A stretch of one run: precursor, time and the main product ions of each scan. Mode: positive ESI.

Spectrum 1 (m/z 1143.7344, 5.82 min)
m/z	int
184.053	1507
284.209	1772
409.306	1932
496.303	1557
532.331	1965
585.419	1446
595.369	3340
596.379	1143
599.502	6967
600.508	4560
613.486	1518
631.404	2783
632.413	1315
687.486	1501
696.437	1286
714.443	9999
715.443	2451
726.477	1237
825.472	1258
842.463	1860
843.484	5024
844.496	2407
1108.702	2485
1109.694	1160
1126.702	6381
1127.710	4604
1128.726	1276
1140.743	1535

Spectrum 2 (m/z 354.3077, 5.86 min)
m/z	int
60.976	2457
74.995	7265
76.974	2494
85.016	1188
89.012	1284
93.040	1032
94.988	1255
95.001	1677
95.057	1975
97.018	3029
97.073	1848
99.034	5981
101.014	1700
103.029	2130
107.026	1277
109.073	1113
111.035	1782
113.051	5082
115.031	1299
117.046	9999
127.070	1455
129.050	1797
131.064	4365
135.055	1395
163.126	1522
230.121	1047
295.268	1559
331.296	1344

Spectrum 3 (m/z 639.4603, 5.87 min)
m/z	int
109.074	567
120.988	676
136.984	1279
152.981	1612
154.994	1186
170.994	1758
184.053	462
279.219	528
285.174	503
291.183	1013
319.215	510
331.214	9999
332.217	2044
333.195	672
335.210	3423
337.265	629
347.172	535
355.214	551
389.280	483
391.298	1444
407.296	608
539.395	567
541.399	792
621.376	565
625.398	499
636.423	1209
637.438	4321
639.456	3762

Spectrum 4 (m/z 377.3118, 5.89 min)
m/z	int
81.039	518
93.041	444
95.056	467
107.058	798
109.074	404
121.076	431
142.054	686
143.061	408
149.109	1153
155.063	559
157.079	9999
158.082	1176
159.095	5795
160.098	743
171.095	1031
183.096	792
185.112	462
195.097	413
197.113	896
199.129	525
211.130	642
223.132	409
225.146	518
237.148	752
251.164	1196
252.171	1235
253.179	1010
377.312	7367

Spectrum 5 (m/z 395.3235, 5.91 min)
m/z	int
69.037	5165
83.055	3581
155.063	2308
157.079	9999
159.094	2944
169.080	2915
171.096	2834
183.097	3957
185.112	2568
195.098	5009
197.113	4184
199.129	4025
209.115	5497
211.130	6952
213.146	2440
221.115	2197
223.131	5722
225.147	2778
235.132	5644
237.147	2403
249.149	8490
250.155	6845
251.163	8861
252.168	2351
253.179	3198
375.296	7680
376.300	2204
377.310	2169

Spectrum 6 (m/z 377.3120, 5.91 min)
m/z	int
69.037	1027
155.063	918
157.078	9999
158.082	1506
159.094	4008
169.080	842
171.096	1318
183.097	1463
195.098	1979
196.103	848
197.114	1880
207.098	1042
208.106	1363
209.115	2815
210.120	998
211.131	1782
221.115	1142
223.131	3108
234.124	1240
235.132	4338
236.136	1181
237.147	1199
249.148	5175
250.155	5390
251.163	4653
252.169	1660
375.296	7470
377.311	4582

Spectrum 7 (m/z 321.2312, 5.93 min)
m/z	int
81.039	435
93.041	402
95.057	850
105.043	320
107.058	670
109.037	1017
109.074	485
119.059	540
121.075	583
123.055	9999
124.059	752
133.076	491
135.056	1566
137.071	835
139.088	336
145.078	437
147.093	402
149.073	540
177.107	417
179.123	3596
180.126	379
193.139	330
247.153	399
265.165	8622
266.169	1177
279.181	507
303.220	933
321.231	6816

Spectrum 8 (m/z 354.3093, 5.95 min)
m/z	int
60.978	2007
74.994	6830
76.974	3847
78.990	2130
81.039	1094
83.056	1254
85.017	3479
93.007	1276
94.988	1782
97.019	3781
97.073	1246
99.033	9999
101.013	3008
103.028	1826
111.035	2261
113.051	6088
115.030	1725
117.047	9106
127.068	2551
131.064	2622
135.060	1681
141.085	1188
147.061	3564
149.077	2130
149.110	1174
295.266	2014
313.280	2827
331.295	1550

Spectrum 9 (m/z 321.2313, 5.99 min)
m/z	int
81.039	139
93.042	179
95.056	428
105.042	168
107.058	205
109.037	845
109.073	154
119.059	184
121.075	193
123.055	2966
124.058	303
133.077	130
135.056	601
136.062	113
137.072	268
145.078	170
147.093	105
149.072	209
159.094	145
163.089	113
179.123	9999
180.126	1255
193.139	304
205.140	141
265.166	1766
266.169	287
303.219	268
321.231	2805

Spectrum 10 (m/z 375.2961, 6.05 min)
m/z	int
69.037	331
81.039	417
95.056	423
109.074	384
155.063	379
157.079	1548
159.093	288
169.079	275
181.083	313
183.096	810
195.097	918
197.113	743
207.100	327
208.107	271
209.116	1313
210.121	249
211.129	580
221.113	377
223.130	1271
225.148	802
234.126	857
235.131	2088
236.139	369
237.145	239
249.149	5346
250.156	4602
251.162	1545
375.296	9999

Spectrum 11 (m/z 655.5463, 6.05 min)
m/z	int
81.038	1233
95.057	1128
105.043	2053
122.072	1824
123.091	1227
132.075	1023
133.078	1023
135.096	1654
136.983	1023
152.979	984
159.095	1312
170.992	2074
277.202	1188
317.200	1207
321.229	1312
322.230	1680
323.241	984
333.190	1522
335.209	1712
343.218	1771
363.208	1076
365.218	2480
393.309	1549
407.292	2309
639.559	1043
652.435	2722
652.469	2795
653.433	9999

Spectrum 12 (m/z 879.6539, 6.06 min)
m/z	int
184.053	2680
321.231	1201
407.283	676
433.288	868
435.301	983
436.325	928
437.185	672
439.312	4030
440.318	1235
447.283	1323
448.287	955
449.296	3056
450.301	940
451.312	9999
452.315	3034
453.323	672
465.288	837
467.310	3903
467.367	2722
468.311	1027
468.369	906
469.327	850
778.536	865
779.548	713
876.524	1711
876.597	1095
877.559	2107
877.600	2173

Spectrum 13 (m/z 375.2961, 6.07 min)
m/z	int
157.079	2312
159.093	648
182.088	558
183.095	732
193.082	613
194.087	527
195.098	1675
196.103	503
197.114	986
207.098	1027
208.106	1154
209.114	2160
210.119	993
211.130	976
221.116	990
222.123	774
223.131	2080
224.136	496
225.145	546
234.124	1286
235.132	3769
236.137	873
249.149	6118
250.156	5117
251.163	2856
252.166	522
373.227	482
375.296	9999

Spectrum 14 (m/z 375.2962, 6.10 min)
m/z	int
69.037	1139
81.039	477
95.056	440
107.058	453
157.079	2859
169.080	558
181.081	536
182.087	439
183.096	632
195.097	1896
196.103	591
197.114	1021
207.097	738
208.107	1101
209.115	2114
210.120	721
211.130	1587
221.115	850
222.124	448
223.131	2044
225.147	721
234.124	1053
235.131	3237
236.136	943
249.148	6074
250.156	5024
251.163	2912
375.296	9999

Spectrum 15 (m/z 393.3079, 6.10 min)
m/z	int
69.038	1570
157.079	3281
159.093	1050
172.091	973
175.091	969
183.097	1050
193.081	1043
195.096	2607
197.115	1587
207.098	1337
208.108	1174
209.114	3381
210.120	1048
211.130	1618
221.115	1378
223.131	2180
225.147	1433
233.116	858
234.124	1404
235.132	4262
236.138	1075
247.134	980
249.149	8510
250.155	6298
251.163	3706
267.162	1078
375.296	9999
376.299	2668

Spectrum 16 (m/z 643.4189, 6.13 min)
m/z	int
120.988	1047
136.984	2057
152.980	1465
154.995	695
170.993	2771
175.088	1160
189.106	481
247.078	9999
247.115	8764
248.086	7948
248.117	1153
249.089	1283
317.198	991
318.204	583
319.213	1218
335.205	575
347.173	4858
348.175	900
349.189	1385
391.297	2646
392.300	796
507.306	900
525.316	5541
526.321	1822
543.327	2988
544.330	890
640.458	631
641.436	1317

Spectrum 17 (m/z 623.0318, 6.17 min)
m/z	int
136.984	501
152.981	452
170.994	815
319.213	396
331.943	599
351.951	802
391.296	405
393.964	1413
413.971	987
415.968	748
455.981	1296
457.980	495
475.990	1336
477.985	2826
540.004	7783
541.007	1123
558.015	2369
609.413	436
621.446	980
623.031	9999

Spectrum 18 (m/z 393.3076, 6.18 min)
m/z	int
95.056	2030
109.074	1806
157.079	3435
183.097	2004
194.090	1982
195.097	4626
197.114	4589
207.098	2120
209.114	8705
211.130	3752
213.109	3000
215.124	2286
221.115	5600
223.131	7284
224.135	1820
227.126	8481
229.142	1748
235.132	3174
239.127	3891
241.142	6786
249.148	8925
250.155	2702
251.164	3867
267.161	9999
268.165	2116
291.198	1848
305.215	3921
375.297	5976

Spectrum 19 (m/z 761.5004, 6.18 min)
m/z	int
95.056	412
109.074	710
149.109	423
155.084	438
173.098	450
184.053	5053
185.057	397
209.136	382
263.222	916
277.203	1074
291.220	344
309.099	386
337.262	956
349.132	438
433.301	997
491.369	9999
492.372	3115
493.378	619
531.401	924
532.404	376
545.418	4697
546.421	2112
547.425	350
575.501	665
613.482	2932
614.487	1498
615.485	331
761.504	356

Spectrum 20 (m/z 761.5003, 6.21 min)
m/z	int
95.057	721
109.074	882
149.110	845
154.987	859
155.085	690
184.053	9389
185.057	582
209.135	749
229.126	520
263.223	1248
277.202	1643
291.220	666
321.232	749
337.264	1523
349.132	722
491.369	9999
492.372	3444
513.392	541
531.403	1684
532.406	646
545.418	7978
546.421	3342
547.424	562
575.504	1233
613.483	4350
614.486	1900
758.564	525
759.516	635

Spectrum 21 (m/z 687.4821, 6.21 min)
m/z	int
107.058	53
133.059	104
135.093	82
317.198	54
319.212	131
321.231	254
333.195	95
335.210	731
336.211	198
353.269	66
373.226	91
375.243	97
389.225	50
391.240	421
391.301	78
392.242	111
393.254	212
408.281	78
547.359	115
573.380	61
587.391	107
668.530	51
669.467	51
684.465	179
685.466	2444
687.482	9999

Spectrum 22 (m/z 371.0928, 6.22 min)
m/z	int
73.015	2883
74.017	356
91.028	925
119.059	350
149.020	837
167.033	1034
169.014	395
225.025	436
265.006	752
266.985	4782
267.986	973
268.967	2690
269.966	520
270.965	360
281.037	1439
282.040	387
283.019	878
284.996	9999
285.995	2566
286.995	1832
299.048	4218
300.050	1047
301.050	590
303.007	759
355.061	964
368.414	430
369.230	872
369.421	345

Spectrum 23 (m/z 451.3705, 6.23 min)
m/z	int
93.041	161
105.042	213
109.074	159
121.074	174
122.070	163
130.039	175
131.026	143
132.028	195
149.109	138
298.168	225
304.251	210
337.262	143
338.211	166
339.219	273
340.222	251
341.224	173
357.227	147
358.235	178
388.301	185
389.302	131
393.305	129
406.302	2744
407.306	809
436.317	265
448.283	839
448.334	129
449.297	3064
451.370	9999

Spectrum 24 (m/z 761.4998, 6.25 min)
m/z	int
81.040	355
95.057	409
109.075	760
149.108	402
154.987	457
155.084	680
173.096	470
184.053	7441
185.057	509
209.135	444
229.127	624
263.222	946
277.202	1105
337.263	1009
351.244	482
491.369	9999
492.372	3591
493.374	777
531.402	718
545.418	3525
546.422	1240
575.503	734
576.508	352
613.482	3076
614.486	1175
758.575	549
759.381	374
759.520	627

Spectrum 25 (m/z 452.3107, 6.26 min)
m/z	int
83.055	136
95.056	147
103.026	194
105.043	164
120.056	339
130.041	422
131.021	174
133.077	125
135.093	204
143.062	138
146.036	150
149.108	164
159.098	131
161.038	158
163.128	256
179.012	225
304.254	310
314.235	147
337.262	131
388.293	643
389.296	249
406.303	7372
407.307	2268
408.307	363
449.306	292
450.300	320
450.360	123
452.310	9999

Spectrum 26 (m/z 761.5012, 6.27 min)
m/z	int
95.057	397
109.073	811
154.988	502
155.084	621
173.096	436
184.053	7826
185.056	545
209.137	389
229.128	389
263.222	860
277.203	942
278.205	349
321.232	678
337.262	799
491.370	9999
492.372	3579
493.374	734
531.399	673
545.417	2600
546.421	1225
575.503	1061
576.504	553
600.508	571
613.484	2942
614.484	1412
615.488	346
758.569	511
759.525	653

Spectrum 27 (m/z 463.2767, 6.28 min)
m/z	int
93.039	72
95.057	111
109.038	127
118.063	73
123.054	93
125.073	68
139.052	81
149.034	78
152.052	67
178.035	75
205.102	67
209.092	85
223.047	65
225.023	154
226.031	65
261.211	69
324.228	73
355.214	3547
356.222	704
357.224	200
373.231	332
445.267	96
447.280	75
460.340	90
461.261	180
461.315	351
461.355	268
463.278	9999

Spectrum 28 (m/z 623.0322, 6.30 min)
m/z	int
170.993	549
289.930	400
331.943	640
351.951	453
391.296	413
393.963	1409
413.969	836
415.966	994
455.982	1069
475.991	1273
477.986	2570
478.985	378
540.005	7602
541.007	773
558.016	1951
620.426	454
621.445	869
623.032	9999

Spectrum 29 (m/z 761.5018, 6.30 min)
m/z	int
109.074	902
154.988	427
155.083	678
161.110	566
173.096	511
184.053	9999
185.057	798
229.129	483
263.221	504
277.202	943
301.201	472
321.232	676
337.264	742
404.246	456
417.287	441
433.301	608
491.369	9438
492.373	2995
493.378	583
545.418	898
575.502	1387
576.507	499
577.509	360
600.504	403
613.481	2274
614.488	1183
758.570	901
759.519	1836

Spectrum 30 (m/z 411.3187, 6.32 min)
m/z	int
69.037	228
109.073	299
145.078	754
147.057	449
158.050	260
161.074	253
173.075	9999
174.079	1284
175.090	2195
176.094	354
187.091	493
189.071	246
191.087	9457
192.091	1283
199.095	214
201.109	454
213.109	792
215.125	762
227.126	243
231.121	216
241.143	377
267.161	280
269.176	262
323.225	296
391.292	236
393.307	1741
394.311	480
411.318	880

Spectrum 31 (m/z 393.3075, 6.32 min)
m/z	int
69.037	3127
105.042	2169
109.074	2289
131.061	2539
155.062	9999
157.078	9472
169.080	2751
171.097	2175
175.091	2389
181.081	2107
183.098	3322
195.097	5556
197.112	4577
209.114	7328
210.118	2257
211.129	2514
213.109	3203
221.116	2275
223.131	2671
227.125	6684
235.132	3142
249.148	6445
250.155	3259
251.164	6552
269.176	2734
375.298	5644
377.310	3298
393.306	2427

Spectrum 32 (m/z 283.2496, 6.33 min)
m/z	int
67.021	1737
69.038	2339
79.023	2293
81.040	5478
83.022	2049
83.055	2605
88.045	2673
95.057	3964
97.035	1893
101.031	1826
102.064	2605
107.057	3117
109.074	3051
111.088	1804
116.081	2561
121.074	2071
123.092	2093
137.039	2583
183.095	1759
238.100	1826
240.254	5410
281.120	1626
283.248	9999

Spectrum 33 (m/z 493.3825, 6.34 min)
m/z	int
81.039	69
95.055	67
107.058	66
109.073	155
121.075	63
135.091	62
147.094	58
154.986	121
189.143	58
263.221	76
267.188	55
280.153	58
300.069	68
337.263	319
355.213	411
356.222	79
393.267	71
406.302	143
416.286	119
449.298	136
450.296	74
451.311	154
452.323	78
490.351	251
491.266	54
491.295	63
491.364	235
493.382	9999

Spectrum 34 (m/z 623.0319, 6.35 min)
m/z	int
120.988	448
136.984	664
152.980	661
154.996	405
170.993	954
289.932	504
330.206	414
331.944	715
351.951	545
393.962	1309
413.971	868
415.964	866
455.983	1257
457.975	492
475.989	1689
477.984	2684
540.004	7643
541.006	819
558.016	2262
621.439	968
623.032	9999

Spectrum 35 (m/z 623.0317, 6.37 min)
m/z	int
136.984	780
152.980	584
170.994	1237
249.133	488
289.929	472
319.212	431
330.205	589
331.944	625
351.948	539
353.946	420
391.296	526
393.962	1576
413.967	1003
415.964	1045
455.982	1160
457.979	617
475.989	1497
477.985	2725
540.003	7239
541.006	829
558.017	2281
621.441	1136
623.032	9999

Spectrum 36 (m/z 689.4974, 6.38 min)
m/z	int
121.076	125
123.016	103
136.983	100
170.994	145
184.053	174
277.203	277
313.261	137
321.230	1452
322.233	328
335.209	517
351.207	168
353.221	228
355.061	115
363.201	107
377.310	114
391.238	350
391.299	139
392.242	150
409.250	697
410.254	208
575.500	131
589.478	301
590.489	111
595.476	303
685.467	110
686.467	1938
687.480	5424
689.497	9999

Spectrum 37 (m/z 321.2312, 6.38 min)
m/z	int
83.055	227
93.041	456
95.057	620
105.042	606
109.037	1135
109.075	352
119.059	513
121.075	318
123.055	6171
124.059	447
133.076	456
135.056	1294
137.074	252
145.079	316
149.074	481
159.091	227
173.113	440
177.106	420
179.122	9999
180.125	665
193.140	252
205.140	288
265.166	4047
266.168	729
279.180	359
303.220	913
319.214	368
321.232	4829

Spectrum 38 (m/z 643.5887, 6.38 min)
m/z	int
120.988	2348
136.985	3138
147.093	374
151.088	454
152.981	3370
154.996	1873
156.000	445
170.992	6052
171.994	389
179.121	854
265.165	1021
307.141	1837
308.144	434
319.215	3786
320.220	1050
321.231	9999
322.234	2840
349.223	633
363.167	803
367.238	453
373.287	697
391.297	4618
392.304	1324
393.303	674
407.296	463
640.454	862
641.433	1586
643.588	3091

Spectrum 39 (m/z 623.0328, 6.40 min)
m/z	int
120.988	582
136.984	489
152.980	424
170.993	1051
289.930	415
331.944	631
351.952	593
353.944	370
391.298	461
393.966	1381
413.970	1084
415.965	832
455.982	1393
475.989	1480
477.984	2794
540.004	7630
541.003	935
558.014	2367
621.447	854
623.032	9999

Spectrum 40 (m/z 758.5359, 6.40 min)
m/z	int
95.056	586
109.074	523
149.110	449
184.053	9999
263.222	1015
317.237	451
321.232	435
337.265	1362
386.237	738
404.247	3586
405.245	1202
478.287	699
479.271	1011
491.370	1134
496.298	1629
497.302	682
575.503	1775
576.500	841
597.488	7089
598.492	3298
599.501	3132
600.505	831
740.524	2108
741.517	1922
742.513	1060
755.513	840
756.511	543
758.535	3257

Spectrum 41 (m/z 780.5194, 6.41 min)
m/z	int
139.088	435
175.127	929
184.053	9066
207.980	619
261.169	660
263.221	644
303.220	2566
306.269	388
319.216	388
321.233	756
337.264	1036
338.266	443
359.249	4668
360.251	1256
444.241	491
449.295	807
597.486	1272
598.491	471
599.504	2362
600.506	502
639.499	8017
640.502	3903
641.503	1107
685.506	923
760.490	466
777.528	1843
778.528	975
780.518	9999

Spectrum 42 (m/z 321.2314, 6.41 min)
m/z	int
81.039	198
95.057	366
97.072	275
107.057	272
109.037	671
109.072	573
121.074	208
123.055	4399
123.090	270
124.060	362
133.077	438
135.054	422
137.072	528
147.095	203
149.072	381
159.096	288
162.083	225
163.090	188
179.123	9999
180.127	1214
205.141	382
223.151	223
247.158	215
265.165	2573
266.168	766
303.219	729
319.215	401
321.231	4787

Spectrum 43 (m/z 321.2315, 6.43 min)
m/z	int
81.039	208
93.041	207
95.057	570
105.042	223
107.056	182
109.037	846
109.074	400
110.045	229
111.054	184
119.059	217
123.055	3901
123.091	163
124.059	325
135.056	926
135.094	223
137.070	352
139.086	178
159.094	199
161.110	219
179.123	9999
180.126	1046
187.127	190
193.140	400
265.166	2447
266.170	253
303.219	516
319.212	183
321.231	2505

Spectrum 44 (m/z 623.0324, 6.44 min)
m/z	int
120.988	527
136.984	407
152.980	534
154.996	535
170.993	991
289.930	434
331.943	775
351.949	406
355.059	365
391.297	466
393.964	1615
413.972	720
415.967	953
455.985	1448
457.978	403
475.990	1648
477.985	2609
540.004	7519
541.006	1010
558.016	2247
559.016	419
621.443	815
623.031	9999

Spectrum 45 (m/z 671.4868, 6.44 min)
m/z	int
95.057	60
170.993	50
316.190	67
319.213	368
320.213	97
321.232	67
335.247	73
375.242	460
376.245	75
573.484	52
575.501	151
645.592	64
668.451	89
669.465	360
671.487	9999

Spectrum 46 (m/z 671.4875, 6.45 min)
m/z	int
170.993	108
172.989	57
301.205	53
316.189	61
317.195	53
319.213	417
320.216	93
321.229	67
335.247	98
375.243	498
376.246	133
575.503	144
645.589	52
668.452	125
669.471	372
671.487	9999

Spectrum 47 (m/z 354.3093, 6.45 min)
m/z	int
60.978	4182
74.994	5317
76.974	5278
78.989	1446
81.036	1055
85.016	3230
86.996	1048
93.007	3886
94.987	3252
97.018	6659
99.034	9999
101.012	2917
103.028	1016
111.036	2236
113.050	4770
117.046	8793
118.049	1048
127.070	2174
129.047	2376
131.063	6059
135.059	2322
141.085	1603
147.059	2025
149.075	1118
267.240	1297
295.267	2213
313.280	4018
331.289	2119

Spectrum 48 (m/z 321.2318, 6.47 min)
m/z	int
81.039	289
83.054	459
93.041	397
95.056	627
107.057	391
109.038	948
111.052	320
119.058	300
121.075	579
123.054	9999
124.058	801
133.075	363
135.055	1692
137.071	843
139.086	264
145.078	460
147.094	327
149.073	605
179.123	6147
180.126	602
187.129	365
205.138	468
247.154	717
265.165	8168
266.170	1411
303.219	990
304.221	276
321.231	6547

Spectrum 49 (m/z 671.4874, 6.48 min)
m/z	int
120.987	50
170.992	75
319.213	289
320.220	93
321.230	77
335.209	60
335.247	81
373.227	51
375.245	330
376.247	135
393.300	84
575.497	148
645.583	66
653.489	71
668.454	122
668.509	79
669.471	438
671.487	9999

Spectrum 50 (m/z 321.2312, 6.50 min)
m/z	int
93.041	331
95.057	619
107.057	581
109.037	1107
109.073	391
111.054	294
119.058	404
121.074	559
123.055	9999
124.058	833
133.076	302
135.056	1449
136.062	232
137.072	897
145.077	273
147.094	252
149.073	471
159.094	290
161.110	261
179.123	2220
180.127	322
205.141	252
247.154	293
265.165	7690
266.169	1162
279.183	368
303.218	718
321.231	4816

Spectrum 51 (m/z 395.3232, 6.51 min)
m/z	int
69.037	2617
83.055	1666
145.077	1473
155.062	2107
157.079	4770
159.094	2309
169.080	1898
171.096	1550
183.096	2859
185.113	2456
195.097	1698
197.113	2951
199.129	3266
209.113	2419
211.131	5624
213.146	2771
223.131	3347
225.146	3276
235.133	1846
237.147	2202
249.148	5053
250.155	4504
251.163	4816
253.180	2866
375.296	9999
376.300	3608
377.309	2734
395.322	1756

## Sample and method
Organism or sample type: Clitocybe fragrans
Instrument: impact HD
Study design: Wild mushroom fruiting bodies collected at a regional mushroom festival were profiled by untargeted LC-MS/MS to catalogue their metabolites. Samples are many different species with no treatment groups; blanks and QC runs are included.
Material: mushroom fruiting body tissue
Extract: methanol
Setting: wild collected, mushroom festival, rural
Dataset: Mount Pisgah Mushrooms 2019 Samples
Repository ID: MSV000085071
